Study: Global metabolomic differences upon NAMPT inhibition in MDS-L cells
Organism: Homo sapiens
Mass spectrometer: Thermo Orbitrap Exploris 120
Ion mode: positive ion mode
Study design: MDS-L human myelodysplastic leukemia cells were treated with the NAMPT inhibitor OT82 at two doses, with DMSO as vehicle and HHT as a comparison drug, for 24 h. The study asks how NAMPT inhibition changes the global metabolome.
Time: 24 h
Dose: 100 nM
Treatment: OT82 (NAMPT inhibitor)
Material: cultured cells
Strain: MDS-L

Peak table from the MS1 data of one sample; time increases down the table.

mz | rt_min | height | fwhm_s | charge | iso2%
87.092 | 2.30 | 3.1e5 | 3 | - | -
128.118 | 2.30 | 2.1e5 | 3 | - | -
321.204 | 2.30 | 1.7e5 | 3 | 1 | -
126.103 | 2.30 | 1.3e5 | 3 | - | -
101.071 | 2.30 | 1.3e5 | 1 | - | -
111.092 | 2.30 | 1.2e5 | 2 | - | -
112.087 | 2.30 | 1.1e5 | 2 | - | -
110.071 | 2.30 | 8.1e4 | 3 | - | -
97.076 | 2.30 | 7.7e4 | 4 | - | -
138.103 | 2.30 | 4.8e4 | 3 | - | -
602.448 | 2.30 | 4.7e4 | 2 | - | -
140.118 | 2.30 | 3.9e4 | 2 | - | -
333.204 | 2.30 | 3.9e4 | 3 | - | -
70.065 | 2.30 | 3.2e4 | 3 | - | -
101.108 | 2.30 | 3.1e4 | 2 | - | -
179.093 | 2.30 | 1.0e5 | 2 | - | -
153.113 | 2.30 | 8.0e4 | 2 | - | -
155.129 | 2.30 | 5.4e4 | 2 | - | -
167.129 | 2.30 | 5.3e4 | 2 | - | -
350.290 | 2.30 | 4.6e4 | 3 | - | -
194.140 | 2.30 | 2.8e4 | 2 | - | -
152.118 | 2.30 | 2.6e4 | 2 | - | -
430.259 | 2.31 | 4.9e5 | 2 | 1 | -
407.183 | 2.31 | 4.4e5 | 2 | 1 | -
455.160 | 2.31 | 1.6e5 | 1 | 1 | 35
251.128 | 2.31 | 1.1e5 | 2 | - | -
433.178 | 2.31 | 8.9e4 | 1 | 1 | -
450.204 | 2.31 | 8.0e4 | 1 | - | -
558.422 | 2.31 | 6.4e4 | 2 | - | -
178.068 | 2.31 | 4.3e4 | 2 | - | -
263.128 | 2.31 | 3.8e4 | 2 | - | -
563.377 | 2.31 | 3.6e4 | 1 | - | -
514.395 | 2.31 | 7.3e4 | 2 | 1 | -
709.515 | 2.31 | 6.4e4 | 7 | - | -
319.224 | 2.31 | 6.2e4 | 2 | - | -
297.242 | 2.31 | 3.1e4 | 2 | - | -
423.157 | 2.31 | 3.0e4 | 1 | - | -
314.342 | 2.31 | 3.0e4 | 3 | - | -
356.280 | 2.31 | 2.5e4 | 6 | - | -
342.300 | 2.32 | 8.3e4 | 2 | 1 | -
449.294 | 2.32 | 6.7e4 | 8 | - | -
408.362 | 2.32 | 6.0e4 | 2 | - | -
440.243 | 2.32 | 4.3e4 | 1 | - | -
519.351 | 2.32 | 4.2e4 | 2 | - | -
419.183 | 2.32 | 3.7e5 | 1 | 1 | -
414.228 | 2.32 | 2.6e5 | 2 | 1 | -
397.201 | 2.32 | 8.8e4 | 2 | 1 | -
470.369 | 2.32 | 8.3e4 | 2 | 1 | -
475.324 | 2.32 | 4.8e4 | 2 | - | -
470.290 | 2.32 | 2.9e4 | 1 | - | -
270.978 | 2.32 | 2.6e4 | 5 | - | -
368.352 | 2.33 | 2.3e5 | 3 | - | -
431.298 | 2.33 | 7.6e4 | 2 | 1 | -
426.343 | 2.33 | 6.0e4 | 2 | - | -
309.326 | 2.33 | 1.5e5 | 3 | 1 | -
209.154 | 2.33 | 1.5e5 | 1 | - | -
358.296 | 2.33 | 8.2e4 | 3 | 1 | -
382.316 | 2.33 | 6.9e4 | 2 | - | -
495.831 | 2.33 | 3.8e4 | 1 | - | -
387.272 | 2.34 | 1.6e5 | 2 | - | -
366.322 | 2.34 | 5.9e4 | 1 | - | -
243.136 | 2.34 | 2.9e4 | 1 | - | -
343.246 | 2.34 | 1.6e5 | 2 | - | -
299.219 | 2.34 | 1.4e5 | 2 | - | -
159.969 | 2.34 | 6.2e4 | 2 | - | -
338.290 | 2.34 | 5.3e4 | 1 | - | -
577.335 | 2.34 | 3.3e4 | 2 | - | -
321.263 | 2.34 | 2.8e4 | 1 | - | -
267.172 | 2.34 | 1.8e5 | 2 | - | -
241.177 | 2.34 | 7.7e4 | 2 | - | -
322.295 | 2.34 | 6.2e4 | 1 | - | -
361.154 | 2.34 | 4.6e4 | 1 | - | -
363.929 | 2.34 | 3.4e4 | 7 | - | -
289.154 | 2.35 | 9.4e4 | 1 | - | -
312.230 | 2.35 | 6.4e4 | 2 | - | -
219.195 | 2.35 | 4.7e4 | 1 | - | -
268.300 | 2.35 | 9.0e4 | 3 | - | -
235.169 | 2.35 | 8.0e4 | 2 | - | -
70.065 | 2.35 | 6.2e4 | 2 | - | -
90.507 | 2.35 | 5.9e4 | 2 | - | -
90.009 | 2.35 | 5.4e4 | 4 | - | -
774.567 | 2.35 | 3.3e4 | 4 | - | -
286.907 | 2.35 | 2.8e4 | 2 | - | -
429.792 | 2.36 | 6.7e4 | 2 | - | -
204.138 | 2.36 | 6.0e4 | 2 | - | -
393.309 | 2.36 | 5.8e4 | 4 | - | -
134.097 | 2.36 | 5.0e4 | 3 | - | -
135.003 | 2.36 | 3.4e4 | 8 | - | -
371.327 | 2.36 | 7.3e4 | 3 | - | -
765.724 | 2.36 | 6.7e4 | 2 | - | -
90.216 | 2.36 | 6.2e4 | 3 | - | -
159.969 | 2.36 | 5.4e4 | 3 | - | -
200.201 | 2.36 | 4.3e4 | 2 | - | -
365.136 | 2.37 | 4.2e5 | 2 | 1 | -
218.920 | 2.37 | 1.6e5 | 24 | - | -
428.373 | 2.37 | 1.3e5 | 3 | - | -
707.169 | 2.37 | 8.0e4 | 4 | - | -
134.095 | 2.37 | 6.2e4 | 2 | - | -
790.536 | 2.37 | 4.9e4 | 4 | - | -
558.858 | 2.37 | 4.7e4 | 2 | - | -
164.930 | 2.37 | 4.2e4 | 5 | - | -
702.214 | 2.37 | 3.9e4 | 5 | - | -
102.092 | 2.37 | 3.7e4 | 8 | - | -
207.018 | 2.37 | 3.5e4 | 2 | - | -
440.421 | 2.37 | 1.6e5 | 2 | 1 | -
67.042 | 2.37 | 1.3e5 | 9 | - | -
79.029 | 2.37 | 1.2e5 | 62 | - | -
198.185 | 2.37 | 1.0e5 | 2 | - | -
82.048 | 2.37 | 9.3e4 | 21 | - | -
330.264 | 2.37 | 8.5e4 | 4 | - | -
166.098 | 2.37 | 7.9e4 | 3 | - | -
445.120 | 2.37 | 7.2e4 | 3 | - | -
388.211 | 2.37 | 5.6e4 | 2 | - | -
774.542 | 2.37 | 2.8e4 | 3 | - | -
179.093 | 2.38 | 1.3e5 | 1 | - | -
125.071 | 2.38 | 1.2e5 | 3 | - | -
95.061 | 2.38 | 1.2e5 | 2 | - | -
162.104 | 2.38 | 9.6e4 | 2 | - | -
92.057 | 2.38 | 5.7e4 | 3 | - | -
243.942 | 2.38 | 5.4e4 | 5 | - | -
760.823 | 2.38 | 3.9e4 | 16 | - | -
242.096 | 2.38 | 2.9e4 | 14 | - | -
459.356 | 2.38 | 1.0e5 | 1 | - | -
430.389 | 2.38 | 9.6e4 | 3 | - | -
445.256 | 2.38 | 9.0e4 | 1 | - | -
708.170 | 2.38 | 5.3e4 | 4 | 1 | -
704.517 | 2.38 | 5.2e4 | 1 | - | -
135.907 | 2.38 | 2.8e4 | 5 | - | -
89.507 | 2.38 | 4.0e5 | 8 | - | -
111.020 | 2.38 | 3.4e5 | 1 | - | -
72.081 | 2.38 | 8.9e4 | 2 | - | -
108.068 | 2.38 | 6.8e4 | 1 | - | -
660.490 | 2.38 | 6.6e4 | 2 | - | -
472.340 | 2.38 | 5.3e4 | 2 | - | -
469.099 | 2.38 | 4.1e4 | 6 | - | -
116.071 | 2.38 | 3.8e4 | 1 | - | -
616.463 | 2.39 | 9.1e4 | 2 | 1 | -
383.205 | 2.39 | 8.2e4 | 3 | - | -
415.210 | 2.39 | 4.7e4 | 2 | - | -
114.091 | 2.39 | 3.0e4 | 1 | - | -
467.102 | 2.39 | 2.5e5 | 7 | - | -
493.314 | 2.39 | 7.9e4 | 1 | - | -
621.419 | 2.39 | 7.7e4 | 1 | - | -
221.154 | 2.39 | 4.5e4 | 1 | - | -
306.264 | 2.39 | 4.3e4 | 1 | - | -
437.207 | 2.39 | 3.1e4 | 1 | - | -
744.555 | 2.39 | 3.1e4 | 4 | - | -
851.558 | 2.39 | 2.7e4 | 1 | - | -
572.437 | 2.40 | 1.2e5 | 2 | 1 | -
405.261 | 2.40 | 1.0e5 | 2 | - | -
577.393 | 2.40 | 9.3e4 | 1 | - | -
449.287 | 2.40 | 6.0e4 | 1 | - | -
428.337 | 2.40 | 5.8e4 | 2 | - | -
182.154 | 2.40 | 3.2e4 | 1 | - | -
400.306 | 2.40 | 2.8e4 | 1 | - | -
319.225 | 2.40 | 2.7e4 | 3 | - | -
80.037 | 2.40 | 2.6e5 | 33 | - | -
131.162 | 2.40 | 5.1e4 | 2 | - | -
111.522 | 2.40 | 2.8e4 | 2 | - | -
111.020 | 2.41 | 3.4e5 | 8 | - | -
182.985 | 2.41 | 3.4e5 | 7 | - | -
528.411 | 2.41 | 1.5e5 | 2 | 1 | -
361.235 | 2.41 | 1.1e5 | 2 | 1 | -
533.367 | 2.41 | 9.7e4 | 2 | - | -
384.311 | 2.41 | 7.5e4 | 1 | - | -
468.102 | 2.41 | 5.9e4 | 8 | - | -
405.168 | 2.41 | 5.8e4 | 1 | - | -
356.279 | 2.41 | 3.0e4 | 1 | - | -
307.188 | 2.41 | 2.7e4 | 3 | - | -
394.329 | 2.41 | 3.1e4 | 1 | - | -
512.416 | 2.41 | 2.7e4 | 2 | - | -
90.009 | 2.41 | 2.6e4 | 2 | - | -
83.061 | 2.42 | 4.3e5 | 2 | - | -
279.159 | 2.42 | 2.2e5 | 2 | 1 | -
484.385 | 2.42 | 1.6e5 | 2 | 1 | -
489.340 | 2.42 | 1.3e5 | 2 | 1 | -
149.023 | 2.42 | 9.2e4 | 2 | - | -
409.383 | 2.42 | 4.9e4 | 9 | - | -
301.141 | 2.42 | 3.9e4 | 2 | - | -
94.053 | 2.42 | 2.6e4 | 4 | - | -
113.071 | 2.42 | 4.4e5 | 2 | - | -
381.290 | 2.42 | 3.8e5 | 2 | 1 | -
426.348 | 2.42 | 1.1e5 | 1 | - | -
403.272 | 2.42 | 7.9e4 | 1 | - | -
427.352 | 2.42 | 5.5e4 | 1 | - | -
414.263 | 2.42 | 5.1e4 | 1 | - | -
99.055 | 2.43 | 4.3e5 | 2 | - | -
440.358 | 2.43 | 9.0e4 | 2 | 1 | -
95.061 | 2.43 | 4.8e4 | 2 | - | -
468.390 | 2.43 | 3.6e4 | 3 | - | -
507.272 | 2.43 | 2.5e4 | 3 | - | -
401.287 | 2.43 | 2.1e5 | 2 | 1 | -
179.093 | 2.43 | 6.7e4 | 4 | - | -
202.109 | 2.43 | 3.2e4 | 3 | - | -
291.229 | 2.43 | 2.9e4 | 2 | - | -
148.087 | 2.43 | 2.7e4 | 2 | - | -
87.092 | 2.43 | 2.8e5 | 1 | - | -
113.107 | 2.43 | 1.0e5 | 1 | - | -
112.087 | 2.43 | 1.0e5 | 1 | - | -
396.332 | 2.43 | 8.9e4 | 2 | - | -
352.306 | 2.43 | 8.6e4 | 1 | 1 | -
258.243 | 2.43 | 6.7e4 | 3 | - | -
155.129 | 2.43 | 6.4e4 | 2 | - | -
708.512 | 2.43 | 6.2e4 | 4 | 1 | -
424.363 | 2.43 | 5.8e4 | 2 | 1 | -
176.106 | 2.43 | 5.3e4 | 3 | - | -
167.129 | 2.43 | 5.0e4 | 2 | - | -
523.267 | 2.43 | 4.8e4 | 1 | - | -
169.145 | 2.43 | 4.5e4 | 2 | - | -
151.098 | 2.43 | 4.2e4 | 3 | - | -
308.280 | 2.43 | 4.2e4 | 2 | - | -
335.279 | 2.43 | 3.8e4 | 1 | - | -
152.118 | 2.43 | 3.7e4 | 2 | - | -
111.522 | 2.43 | 3.3e4 | 1 | - | -
154.134 | 2.43 | 3.0e4 | 2 | - | -
502.839 | 2.43 | 2.9e4 | 2 | - | -
150.103 | 2.43 | 2.8e4 | 3 | - | -
357.261 | 2.44 | 2.0e5 | 2 | 1 | -
380.337 | 2.44 | 8.5e4 | 2 | - | -
384.266 | 2.44 | 3.8e4 | 1 | - | -
313.235 | 2.44 | 2.3e5 | 2 | 1 | -
336.311 | 2.44 | 1.3e5 | 2 | 1 | -
349.235 | 2.44 | 8.2e4 | 4 | - | -
480.826 | 2.44 | 3.3e4 | 2 | 2 | -
806.569 | 2.44 | 2.7e4 | 17 | - | -
291.253 | 2.44 | 2.7e4 | 2 | - | -
460.800 | 2.45 | 2.6e4 | 1 | - | -
269.209 | 2.45 | 5.5e4 | 2 | - | -
369.384 | 2.45 | 4.5e4 | 8 | - | -
456.839 | 2.45 | 4.2e4 | 11 | - | -
456.335 | 2.45 | 3.2e4 | 2 | - | -
482.312 | 2.45 | 3.1e4 | 1 | - | -
441.264 | 2.45 | 3.1e4 | 1 | - | -
530.348 | 2.45 | 3.0e4 | 3 | - | -
443.241 | 2.46 | 6.2e4 | 5 | 1 | -
458.813 | 2.46 | 5.1e4 | 2 | 2 | -
459.236 | 2.46 | 5.0e4 | 2 | 1 | -
388.851 | 2.46 | 4.4e4 | 12 | - | -
614.448 | 2.46 | 4.1e4 | 2 | 1 | -
619.403 | 2.46 | 3.8e4 | 2 | - | -
658.474 | 2.46 | 2.6e4 | 1 | - | -
83.061 | 2.46 | 2.3e5 | 1 | - | -
99.055 | 2.46 | 1.6e5 | 2 | - | -
592.327 | 2.46 | 1.2e5 | 1 | 1 | -
371.183 | 2.46 | 1.1e5 | 2 | 1 | -
394.259 | 2.46 | 6.4e4 | 2 | - | -
569.251 | 2.46 | 4.7e4 | 1 | 1 | -
436.799 | 2.46 | 4.4e4 | 2 | 2 | -
439.277 | 2.46 | 3.7e4 | 1 | - | -
327.251 | 2.46 | 3.1e4 | 3 | - | -
575.377 | 2.47 | 6.8e4 | 1 | 1 | -
570.422 | 2.47 | 6.5e4 | 1 | - | -
394.329 | 2.47 | 3.3e4 | 2 | - | -
417.264 | 2.47 | 3.0e4 | 1 | - | -
766.535 | 2.47 | 2.9e4 | 3 | - | -
531.351 | 2.47 | 1.1e5 | 1 | 1 | -
526.395 | 2.47 | 6.2e4 | 1 | 1 | -
722.507 | 2.48 | 3.4e4 | 2 | - | -
466.316 | 2.48 | 3.0e4 | 4 | - | -
487.324 | 2.48 | 1.1e5 | 2 | 1 | -
482.369 | 2.48 | 4.0e4 | 2 | - | -
111.522 | 2.48 | 2.9e4 | 4 | - | -
510.400 | 2.48 | 2.6e4 | 1 | - | -
443.298 | 2.49 | 1.5e5 | 2 | 1 | -
466.374 | 2.49 | 4.1e4 | 1 | - | -
176.106 | 2.49 | 3.4e4 | 6 | - | -
202.109 | 2.49 | 3.1e4 | 4 | - | -
438.343 | 2.49 | 3.1e4 | 1 | - | -
441.189 | 2.49 | 2.7e4 | 2 | - | -
718.535 | 2.49 | 2.7e4 | 2 | 1 | -
400.379 | 2.49 | 2.7e4 | 4 | - | -
399.272 | 2.49 | 1.5e5 | 2 | 1 | -
422.348 | 2.49 | 6.4e4 | 1 | - | -
634.453 | 2.49 | 5.9e4 | 2 | 1 | -
678.479 | 2.49 | 4.6e4 | 2 | 1 | -
674.505 | 2.49 | 4.1e4 | 2 | 1 | -
679.461 | 2.49 | 3.1e4 | 1 | - | -
639.408 | 2.49 | 2.9e4 | 2 | 1 | -
394.316 | 2.49 | 2.7e4 | 1 | - | -
462.367 | 2.49 | 2.6e4 | 2 | - | -
602.351 | 2.50 | 2.1e5 | 2 | 1 | 10
355.246 | 2.50 | 1.3e5 | 1 | 1 | -
579.275 | 2.50 | 8.9e4 | 2 | 1 | -
487.340 | 2.50 | 4.7e4 | 1 | - | -
378.322 | 2.50 | 3.8e4 | 2 | - | -
83.061 | 2.50 | 3.2e5 | 1 | - | -
163.098 | 2.50 | 1.0e5 | 2 | - | -
110.071 | 2.50 | 5.6e4 | 2 | - | -
95.061 | 2.50 | 5.3e4 | 6 | - | -
630.479 | 2.50 | 5.1e4 | 2 | 1 | -
122.071 | 2.50 | 4.3e4 | 6 | - | -
595.382 | 2.50 | 3.7e4 | 2 | - | -
107.061 | 2.50 | 3.6e4 | 2 | - | -
125.090 | 2.50 | 3.6e4 | 5 | - | -
101.035 | 2.50 | 3.1e4 | 5 | - | -
635.435 | 2.50 | 2.7e4 | 2 | - | -
113.071 | 2.51 | 4.1e5 | 3 | - | -
99.055 | 2.51 | 3.2e5 | 1 | - | -
126.103 | 2.51 | 1.1e5 | 5 | - | -
140.082 | 2.51 | 1.1e5 | 5 | - | -
111.092 | 2.51 | 1.0e5 | 1 | - | -
123.079 | 2.51 | 8.4e4 | 3 | - | -
590.427 | 2.51 | 6.0e4 | 2 | 1 | -
153.113 | 2.51 | 5.3e4 | 5 | - | -
99.092 | 2.51 | 4.1e4 | 5 | - | -
169.145 | 2.51 | 3.3e4 | 7 | - | -
101.108 | 2.51 | 2.6e4 | 5 | - | -
586.453 | 2.51 | 6.4e4 | 2 | 1 | -
551.356 | 2.51 | 5.5e4 | 2 | 1 | -
546.400 | 2.51 | 5.3e4 | 2 | 1 | -
591.408 | 2.51 | 4.1e4 | 2 | - | -
502.374 | 2.52 | 4.8e4 | 2 | - | -
542.427 | 2.52 | 8.6e4 | 2 | 1 | -
578.348 | 2.52 | 8.3e4 | 2 | 1 | -
547.382 | 2.52 | 5.9e4 | 2 | - | -
659.477 | 2.52 | 2.6e4 | 1 | - | -
510.277 | 2.52 | 2.6e4 | 1 | - | -
523.246 | 2.52 | 1.5e5 | 2 | 1 | -
463.303 | 2.52 | 1.3e5 | 2 | 1 | -
419.277 | 2.52 | 1.1e5 | 2 | 1 | -
502.317 | 2.52 | 6.2e4 | 2 | - | -
458.348 | 2.52 | 4.2e4 | 2 | - | -
190.135 | 2.52 | 4.1e4 | 2 | - | -
486.379 | 2.52 | 3.9e4 | 2 | 1 | -
485.290 | 2.52 | 3.5e4 | 2 | - | -
85.076 | 2.53 | 4.4e5 | 4 | - | -
87.092 | 2.53 | 2.5e5 | 4 | - | -
128.118 | 2.53 | 1.9e5 | 5 | - | -
498.400 | 2.53 | 9.7e4 | 2 | 1 | -
113.107 | 2.53 | 8.7e4 | 4 | - | -
112.087 | 2.53 | 8.2e4 | 4 | - | -
97.076 | 2.53 | 8.0e4 | 5 | - | -
442.353 | 2.53 | 6.9e4 | 2 | 1 | -
386.327 | 2.53 | 6.1e4 | 2 | 1 | -
96.068 | 2.53 | 4.1e4 | 5 | - | -
136.087 | 2.53 | 3.7e4 | 4 | - | -
138.103 | 2.53 | 3.1e4 | 4 | - | -
414.322 | 2.53 | 3.1e4 | 2 | - | -
125.107 | 2.53 | 2.9e4 | 5 | - | -
140.118 | 2.53 | 2.9e4 | 5 | - | -
114.103 | 2.53 | 2.7e4 | 5 | - | -
363.251 | 2.53 | 4.2e5 | 2 | 1 | -
375.251 | 2.53 | 9.8e4 | 2 | 1 | -
503.356 | 2.53 | 8.1e4 | 2 | 1 | -
398.327 | 2.53 | 6.2e4 | 2 | 1 | -
358.295 | 2.53 | 3.1e4 | 2 | - | -
526.432 | 2.53 | 2.7e4 | 3 | - | -
454.374 | 2.54 | 6.3e4 | 4 | - | -
453.168 | 2.54 | 5.0e4 | 7 | - | -
722.555 | 2.54 | 3.3e4 | 7 | 1 | -
459.329 | 2.54 | 1.1e5 | 2 | 1 | -
110.522 | 2.54 | 5.9e4 | 1 | - | -
438.379 | 2.54 | 3.1e4 | 2 | - | -
822.483 | 2.54 | 2.9e4 | 4 | 1 | -
415.303 | 2.55 | 1.4e5 | 2 | 1 | -
410.348 | 2.55 | 4.1e4 | 2 | - | -
460.270 | 2.55 | 3.5e5 | 8 | 1 | -
463.131 | 2.55 | 6.8e4 | 2 | 1 | -
508.189 | 2.55 | 5.6e4 | 2 | - | -
366.321 | 2.55 | 4.0e4 | 2 | - | -
548.314 | 2.55 | 3.3e4 | 2 | - | -
507.369 | 2.55 | 3.0e4 | 1 | - | -
421.794 | 2.55 | 2.7e4 | 4 | - | -
371.277 | 2.56 | 1.8e5 | 2 | 1 | -
534.275 | 2.56 | 1.6e5 | 2 | 1 | -
511.199 | 2.56 | 7.7e4 | 2 | 1 | -
394.353 | 2.56 | 7.5e4 | 2 | 1 | -
501.087 | 2.56 | 5.8e4 | 2 | 1 | 41
445.120 | 2.56 | 4.1e4 | 2 | - | -
480.157 | 2.56 | 3.7e4 | 2 | - | -
327.251 | 2.56 | 2.2e5 | 2 | 1 | -
350.327 | 2.56 | 1.2e5 | 2 | 1 | -
487.834 | 2.56 | 4.0e4 | 2 | 2 | -
465.821 | 2.56 | 3.7e4 | 2 | - | -
99.055 | 2.57 | 3.1e5 | 1 | - | -
83.061 | 2.57 | 3.0e5 | 3 | - | -
283.224 | 2.57 | 6.5e4 | 2 | - | -
446.285 | 2.57 | 3.3e4 | 4 | 2 | -
502.293 | 2.57 | 3.3e4 | 8 | 1 | -
399.214 | 2.57 | 3.1e4 | 2 | - | -
693.477 | 2.58 | 5.8e4 | 3 | - | -
443.807 | 2.58 | 4.3e4 | 4 | 2 | -
441.330 | 2.58 | 3.1e4 | 3 | - | -
194.118 | 2.58 | 2.9e4 | 3 | - | -
688.521 | 2.59 | 8.3e4 | 2 | 1 | -
311.219 | 2.59 | 3.1e4 | 2 | - | -
524.826 | 2.59 | 3.3e4 | 14 | - | -
424.272 | 2.59 | 3.2e4 | 4 | 2 | -
644.495 | 2.60 | 1.6e5 | 2 | 1 | 8
110.522 | 2.60 | 5.7e4 | 4 | - | -
406.353 | 2.60 | 3.0e4 | 2 | - | -
378.322 | 2.60 | 2.8e4 | 2 | - | -
649.450 | 2.60 | 9.5e4 | 2 | 1 | 9
408.230 | 2.60 | 2.6e4 | 1 | - | -
600.469 | 2.61 | 2.1e5 | 3 | 1 | 8
605.424 | 2.61 | 1.7e5 | 2 | 1 | 8
122.071 | 2.61 | 5.2e4 | 2 | - | -
160.074 | 2.61 | 2.9e4 | 5 | - | -
628.500 | 2.61 | 2.9e4 | 3 | - | -
727.276 | 2.61 | 3.3e5 | 2 | 1 | 9
